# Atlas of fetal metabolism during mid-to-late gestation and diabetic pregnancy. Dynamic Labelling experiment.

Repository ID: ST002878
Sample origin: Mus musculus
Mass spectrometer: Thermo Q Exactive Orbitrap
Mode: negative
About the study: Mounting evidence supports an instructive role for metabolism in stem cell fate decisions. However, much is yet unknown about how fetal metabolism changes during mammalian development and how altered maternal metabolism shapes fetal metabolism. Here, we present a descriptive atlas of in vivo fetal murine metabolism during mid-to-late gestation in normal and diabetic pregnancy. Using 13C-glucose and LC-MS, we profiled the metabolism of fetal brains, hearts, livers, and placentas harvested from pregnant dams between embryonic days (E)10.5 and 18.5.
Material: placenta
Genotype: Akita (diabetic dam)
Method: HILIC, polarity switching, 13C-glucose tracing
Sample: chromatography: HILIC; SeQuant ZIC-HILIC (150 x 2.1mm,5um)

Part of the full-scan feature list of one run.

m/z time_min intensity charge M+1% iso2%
166.0455 9.49 1.1e4 - - -
309.5051 9.55 1.4e5 - - -
175.0232 9.55 1.0e5 - - -
274.1397 9.55 6.3e4 - - -
155.9453 9.55 4.0e4 - - -
389.0410 9.55 2.5e4 - - -
701.1884 9.55 2.3e4 - - -
272.0814 9.55 1.9e4 - - -
377.9812 9.55 1.5e4 - - -
991.4854 9.55 1.5e4 - - -
162.0473 9.55 1.3e4 - - -
144.9738 9.55 9.8e3 - - -
228.9305 9.61 1.7e5 - - -
232.9233 9.61 1.3e5 - - -
294.9024 9.61 5.0e4 - - -
206.9485 9.61 4.6e4 - - -
334.8947 9.61 4.3e4 - - -
338.0648 9.61 4.1e4 - - -
229.0452 9.61 2.5e4 - - -
277.9235 9.61 2.0e4 - - -
233.9229 9.61 1.9e4 - - -
268.9233 9.61 1.8e4 - - -
292.8902 9.61 1.8e4 - - -
400.8665 9.61 1.6e4 - - -
236.9201 9.61 1.3e4 - - -
260.9277 9.61 1.0e4 - - -
210.9709 9.66 9.7e4 - - -
228.9482 9.66 8.4e4 - - -
268.9410 9.66 4.8e4 - - -
138.9860 9.66 2.9e4 - - -
286.9108 9.66 2.7e4 - - -
423.9910 9.66 2.6e4 - - -
209.9745 9.66 2.6e4 - - -
210.9302 9.66 2.2e4 - - -
322.0431 9.66 1.9e4 - - -
320.8940 9.66 1.6e4 - - -
288.9485 9.72 1.8e5 - - -
285.0716 9.72 1.7e5 - - -
236.0221 9.72 1.5e5 - - -
332.0196 9.72 8.8e4 - - -
